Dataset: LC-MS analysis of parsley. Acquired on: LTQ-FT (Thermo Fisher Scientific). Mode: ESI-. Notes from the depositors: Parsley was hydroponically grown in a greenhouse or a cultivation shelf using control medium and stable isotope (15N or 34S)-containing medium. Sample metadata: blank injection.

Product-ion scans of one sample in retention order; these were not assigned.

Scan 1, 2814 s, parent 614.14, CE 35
mz 526.16 intens 16; mz 540.41 intens 32; mz 546.29 intens 12; mz 554.30 intens 42; mz 558.95 intens 22
mz 567.93 intens 100; mz 569.45 intens 15; mz 570.74 intens 13; mz 579.23 intens 18; mz 591.26 intens 18
mz 596.13 intens 69; mz 596.91 intens 86; mz 598.77 intens 35; mz 613.97 intens 24

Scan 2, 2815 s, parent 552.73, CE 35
mz 203.02 intens 8; mz 277.47 intens 8; mz 351.22 intens 15; mz 381.10 intens 4; mz 405.03 intens 26
mz 423.15 intens 22; mz 444.57 intens 6; mz 446.97 intens 6; mz 479.06 intens 20; mz 483.85 intens 9
mz 485.20 intens 21; mz 490.42 intens 9; mz 495.94 intens 9; mz 506.09 intens 22; mz 507.05 intens 33
mz 509.34 intens 23; mz 514.22 intens 28; mz 516.05 intens 56; mz 516.66 intens 41; mz 534.02 intens 47
mz 534.80 intens 100; mz 552.99 intens 5

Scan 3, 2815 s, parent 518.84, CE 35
mz 271.13 intens 7; mz 272.09 intens 49; mz 353.24 intens 13; mz 393.24 intens 30; mz 435.42 intens 15
mz 446.43 intens 51; mz 455.21 intens 14; mz 458.01 intens 27; mz 472.74 intens 28; mz 473.46 intens 14
mz 475.07 intens 88; mz 482.19 intens 100; mz 483.19 intens 25; mz 486.58 intens 52; mz 490.34 intens 65
mz 495.92 intens 64; mz 500.23 intens 15; mz 501.04 intens 36

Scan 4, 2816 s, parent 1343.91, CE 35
mz 1325.70 intens 98; mz 1334.85 intens 100

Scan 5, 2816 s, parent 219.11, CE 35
mz 172.99 intens 2; mz 175.13 intens 1; mz 201.04 intens 100; mz 201.84 intens 11; mz 203.02 intens 2

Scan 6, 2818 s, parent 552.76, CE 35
mz 193.23 intens 10; mz 239.00 intens 17; mz 274.66 intens 8; mz 385.07 intens 30; mz 399.60 intens 34
mz 400.85 intens 13; mz 464.54 intens 7; mz 468.78 intens 15; mz 485.00 intens 57; mz 490.92 intens 27
mz 495.62 intens 40; mz 506.46 intens 41; mz 507.14 intens 100; mz 509.04 intens 7; mz 515.54 intens 34
mz 516.23 intens 4; mz 517.32 intens 60; mz 519.33 intens 31; mz 533.41 intens 20; mz 534.95 intens 38
mz 536.69 intens 4; mz 544.34 intens 94; mz 552.71 intens 50

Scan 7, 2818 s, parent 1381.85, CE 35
mz 1345.24 intens 100

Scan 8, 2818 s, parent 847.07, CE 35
mz 647.50 intens 18; mz 729.51 intens 26; mz 765.97 intens 13; mz 776.11 intens 25; mz 790.78 intens 58
mz 826.72 intens 30; mz 828.66 intens 44; mz 829.86 intens 15; mz 836.25 intens 12; mz 836.94 intens 100
mz 838.23 intens 74; mz 846.82 intens 70

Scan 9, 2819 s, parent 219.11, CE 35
mz 175.05 intens 2; mz 182.95 intens 1; mz 185.24 intens 1; mz 201.10 intens 100; mz 201.81 intens 9
mz 203.01 intens 3

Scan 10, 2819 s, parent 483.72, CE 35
mz 157.19 intens 10; mz 159.15 intens 8; mz 220.11 intens 6; mz 249.85 intens 5; mz 271.56 intens 3
mz 272.82 intens 5; mz 306.23 intens 5; mz 323.23 intens 9; mz 339.90 intens 5; mz 342.92 intens 5
mz 348.18 intens 5; mz 383.01 intens 7; mz 387.28 intens 6; mz 393.14 intens 8; mz 396.32 intens 8
mz 401.98 intens 8; mz 420.40 intens 9; mz 421.25 intens 4; mz 436.85 intens 38; mz 437.52 intens 71
mz 448.15 intens 25; mz 452.94 intens 6; mz 465.64 intens 100; mz 466.29 intens 25; mz 480.97 intens 34

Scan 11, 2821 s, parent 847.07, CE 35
mz 440.26 intens 73; mz 599.34 intens 59; mz 768.74 intens 22; mz 800.57 intens 44; mz 822.52 intens 100
mz 826.47 intens 61; mz 832.43 intens 87; mz 844.42 intens 56; mz 845.42 intens 32; mz 846.92 intens 37

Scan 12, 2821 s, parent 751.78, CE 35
mz 333.18 intens 32; mz 481.12 intens 12; mz 655.37 intens 25; mz 688.82 intens 34; mz 693.17 intens 9
mz 706.00 intens 100; mz 719.38 intens 8; mz 729.99 intens 42; mz 733.96 intens 9; mz 751.39 intens 40

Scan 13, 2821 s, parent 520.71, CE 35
mz 328.18 intens 58; mz 331.17 intens 26; mz 377.18 intens 13; mz 415.82 intens 21; mz 424.18 intens 44
mz 426.84 intens 25; mz 430.21 intens 32; mz 435.89 intens 13; mz 444.92 intens 27; mz 447.07 intens 39
mz 457.36 intens 44; mz 465.00 intens 21; mz 473.14 intens 11; mz 473.88 intens 88; mz 475.76 intens 43
mz 476.56 intens 52; mz 484.23 intens 67; mz 487.35 intens 100; mz 503.17 intens 47; mz 516.82 intens 10

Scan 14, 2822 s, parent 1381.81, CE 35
mz 1381.92 intens 100

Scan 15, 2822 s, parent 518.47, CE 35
mz 274.95 intens 13; mz 292.06 intens 15; mz 304.88 intens 39; mz 387.31 intens 7; mz 404.36 intens 17
mz 416.00 intens 21; mz 420.98 intens 21; mz 423.55 intens 22; mz 429.37 intens 21; mz 445.00 intens 38
mz 450.77 intens 17; mz 457.08 intens 29; mz 461.13 intens 24; mz 470.99 intens 29; mz 471.80 intens 16
mz 472.56 intens 100; mz 474.04 intens 8; mz 475.01 intens 43; mz 482.42 intens 19; mz 483.05 intens 48
mz 489.30 intens 11; mz 495.23 intens 23; mz 498.00 intens 13; mz 499.71 intens 66; mz 501.39 intens 24
mz 518.14 intens 17

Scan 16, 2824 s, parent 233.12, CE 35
mz 187.04 intens 3; mz 215.09 intens 100; mz 217.09 intens 1; mz 233.36 intens 3

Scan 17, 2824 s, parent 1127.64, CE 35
mz 735.29 intens 24; mz 782.12 intens 18; mz 1085.70 intens 100; mz 1100.01 intens 51

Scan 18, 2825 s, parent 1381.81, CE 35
mz 1363.25 intens 98; mz 1375.56 intens 100

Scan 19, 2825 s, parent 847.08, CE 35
mz 677.90 intens 23; mz 729.90 intens 46; mz 762.86 intens 20; mz 801.10 intens 100; mz 813.16 intens 62
mz 814.44 intens 20; mz 815.57 intens 96; mz 826.08 intens 84; mz 828.77 intens 60; mz 838.65 intens 43

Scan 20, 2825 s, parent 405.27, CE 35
mz 223.98 intens 2; mz 258.79 intens 3; mz 273.94 intens 2; mz 290.95 intens 5; mz 309.07 intens 8
mz 311.13 intens 5; mz 313.18 intens 1; mz 319.56 intens 3; mz 337.25 intens 2; mz 341.51 intens 17
mz 345.17 intens 4; mz 348.95 intens 2; mz 359.30 intens 100; mz 359.99 intens 6; mz 360.99 intens 5
mz 363.15 intens 4; mz 369.15 intens 3; mz 370.03 intens 16; mz 380.24 intens 7; mz 387.18 intens 24
mz 390.35 intens 2; mz 395.89 intens 8; mz 396.86 intens 1; mz 405.28 intens 2

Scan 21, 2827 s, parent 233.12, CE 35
mz 144.11 intens 1; mz 188.35 intens 1; mz 189.12 intens 2; mz 215.14 intens 100; mz 217.12 intens 3
mz 233.17 intens 3

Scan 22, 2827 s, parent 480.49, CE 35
mz 281.94 intens 11; mz 297.23 intens 4; mz 366.11 intens 12; mz 371.88 intens 7; mz 382.76 intens 4
mz 384.06 intens 20; mz 388.09 intens 23; mz 389.56 intens 22; mz 390.88 intens 8; mz 393.00 intens 28
mz 397.25 intens 29; mz 406.08 intens 11; mz 411.52 intens 5; mz 417.85 intens 12; mz 433.99 intens 69
mz 435.16 intens 10; mz 435.94 intens 43; mz 436.83 intens 58; mz 437.48 intens 5; mz 443.94 intens 35
mz 445.51 intens 27; mz 450.02 intens 23; mz 453.16 intens 30; mz 453.81 intens 21; mz 461.98 intens 92
mz 463.07 intens 100; mz 471.57 intens 56; mz 472.45 intens 21; mz 473.94 intens 10; mz 478.41 intens 10
mz 480.89 intens 70

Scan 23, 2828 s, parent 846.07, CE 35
mz 777.44 intens 21; mz 799.58 intens 100; mz 827.04 intens 32; mz 827.95 intens 55; mz 832.01 intens 38
mz 837.22 intens 16; mz 845.68 intens 73

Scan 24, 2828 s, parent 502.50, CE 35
mz 205.21 intens 20; mz 399.95 intens 31; mz 402.36 intens 8; mz 408.93 intens 28; mz 412.14 intens 12
mz 414.35 intens 4; mz 417.26 intens 13; mz 420.13 intens 18; mz 428.93 intens 9; mz 430.69 intens 41
mz 434.14 intens 8; mz 456.05 intens 100; mz 456.73 intens 65; mz 459.08 intens 74; mz 460.75 intens 7
mz 474.89 intens 23; mz 483.09 intens 23; mz 483.91 intens 24; mz 485.07 intens 33; mz 493.54 intens 80

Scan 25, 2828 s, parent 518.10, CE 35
mz 204.27 intens 6; mz 256.24 intens 13; mz 278.35 intens 17; mz 284.67 intens 8; mz 323.23 intens 3
mz 338.51 intens 3; mz 367.33 intens 8; mz 428.20 intens 31; mz 449.98 intens 13; mz 451.21 intens 12
mz 471.12 intens 26; mz 471.99 intens 100; mz 473.81 intens 24; mz 480.30 intens 16; mz 482.29 intens 31
mz 489.71 intens 25; mz 499.84 intens 18; mz 500.87 intens 54

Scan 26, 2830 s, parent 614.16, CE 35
mz 267.24 intens 26; mz 329.21 intens 11; mz 369.42 intens 27; mz 442.50 intens 9; mz 546.83 intens 25
mz 556.89 intens 11; mz 559.82 intens 38; mz 564.72 intens 19; mz 568.02 intens 100; mz 570.12 intens 18
mz 570.74 intens 30; mz 577.94 intens 19; mz 596.08 intens 61; mz 605.80 intens 45; mz 607.90 intens 22
mz 613.81 intens 15

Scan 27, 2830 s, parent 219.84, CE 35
mz 176.06 intens 1; mz 185.10 intens 1; mz 201.07 intens 100; mz 202.03 intens 29; mz 203.16 intens 2

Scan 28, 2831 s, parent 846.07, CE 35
mz 497.65 intens 8; mz 568.36 intens 21; mz 781.70 intens 21; mz 783.19 intens 23; mz 784.73 intens 19
mz 789.95 intens 100; mz 799.50 intens 30; mz 801.58 intens 21; mz 828.01 intens 28; mz 842.58 intens 7

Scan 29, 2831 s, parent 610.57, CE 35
mz 382.08 intens 76; mz 455.00 intens 11; mz 464.13 intens 59; mz 519.49 intens 60; mz 536.10 intens 11
mz 537.23 intens 48; mz 542.97 intens 56; mz 548.85 intens 100; mz 564.13 intens 29; mz 566.89 intens 28
mz 579.57 intens 57; mz 587.16 intens 33; mz 592.84 intens 59; mz 593.67 intens 65; mz 604.38 intens 33
mz 605.73 intens 21; mz 610.55 intens 45

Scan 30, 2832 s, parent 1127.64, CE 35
mz 1104.15 intens 8; mz 1109.84 intens 100

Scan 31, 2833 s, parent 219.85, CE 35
mz 175.05 intens 2; mz 184.95 intens 1; mz 201.09 intens 100; mz 202.00 intens 28; mz 203.08 intens 3

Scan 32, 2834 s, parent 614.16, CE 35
mz 212.09 intens 5; mz 268.21 intens 18; mz 407.06 intens 6; mz 428.20 intens 7; mz 475.12 intens 6
mz 518.50 intens 15; mz 524.04 intens 26; mz 529.03 intens 9; mz 529.91 intens 9; mz 530.65 intens 22
mz 540.48 intens 37; mz 551.29 intens 8; mz 552.10 intens 6; mz 567.82 intens 16; mz 569.04 intens 16
mz 569.91 intens 25; mz 577.90 intens 26; mz 579.61 intens 23; mz 584.52 intens 4; mz 595.69 intens 100
mz 596.36 intens 12; mz 596.98 intens 16; mz 605.00 intens 6; mz 614.34 intens 13

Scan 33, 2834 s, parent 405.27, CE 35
mz 133.01 intens 3; mz 184.86 intens 3; mz 238.93 intens 5; mz 269.13 intens 4; mz 291.25 intens 5
mz 301.39 intens 3; mz 309.11 intens 16; mz 310.11 intens 5; mz 311.02 intens 4; mz 312.86 intens 3
mz 317.51 intens 9; mz 337.12 intens 21; mz 341.41 intens 25; mz 358.64 intens 17; mz 359.34 intens 100
mz 361.01 intens 14; mz 370.32 intens 10; mz 375.39 intens 5; mz 377.10 intens 2; mz 386.99 intens 20
mz 387.64 intens 3; mz 393.82 intens 2

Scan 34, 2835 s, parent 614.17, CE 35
mz 304.07 intens 23; mz 369.18 intens 12; mz 492.55 intens 9; mz 507.21 intens 46; mz 539.98 intens 16
mz 541.12 intens 66; mz 546.83 intens 29; mz 551.49 intens 53; mz 568.79 intens 46; mz 570.06 intens 36
mz 595.53 intens 16; mz 596.14 intens 100; mz 604.36 intens 14; mz 605.68 intens 52

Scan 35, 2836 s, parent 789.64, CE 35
mz 693.91 intens 19; mz 699.28 intens 55; mz 701.01 intens 100; mz 704.57 intens 24; mz 721.52 intens 28
mz 724.71 intens 20; mz 733.90 intens 31; mz 742.85 intens 34; mz 744.44 intens 17; mz 745.36 intens 29
mz 758.48 intens 39; mz 771.78 intens 40; mz 772.83 intens 73; mz 781.26 intens 18; mz 785.87 intens 45
mz 789.56 intens 64

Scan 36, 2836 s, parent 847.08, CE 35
mz 533.07 intens 37; mz 635.20 intens 7; mz 743.92 intens 30; mz 767.37 intens 13; mz 778.97 intens 82
mz 800.27 intens 48; mz 800.97 intens 14; mz 802.85 intens 47; mz 804.81 intens 65; mz 828.67 intens 100
mz 830.10 intens 17; mz 833.96 intens 44; mz 839.19 intens 35

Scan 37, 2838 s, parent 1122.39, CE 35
mz 694.36 intens 40; mz 1042.41 intens 73; mz 1094.27 intens 75; mz 1104.64 intens 34; mz 1122.00 intens 100

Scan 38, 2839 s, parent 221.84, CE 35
mz 116.97 intens 1; mz 121.09 intens 2; mz 147.72 intens 4; mz 175.07 intens 3; mz 177.69 intens 13
mz 178.39 intens 3; mz 194.23 intens 3; mz 201.18 intens 4; mz 203.02 intens 76; mz 203.87 intens 100
mz 204.84 intens 3; mz 221.88 intens 14

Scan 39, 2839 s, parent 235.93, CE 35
mz 101.89 intens 3; mz 145.94 intens 100; mz 190.18 intens 6; mz 191.65 intens 31; mz 199.67 intens 2
mz 207.05 intens 4; mz 217.18 intens 32; mz 217.99 intens 12

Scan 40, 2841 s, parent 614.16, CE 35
mz 390.02 intens 9; mz 394.94 intens 30; mz 518.20 intens 7; mz 522.13 intens 9; mz 529.40 intens 23
mz 530.10 intens 10; mz 532.11 intens 18; mz 546.93 intens 100; mz 555.42 intens 10; mz 557.75 intens 15
mz 568.29 intens 71; mz 569.17 intens 22; mz 570.02 intens 24; mz 585.13 intens 19; mz 586.81 intens 31
mz 595.74 intens 78; mz 605.85 intens 29
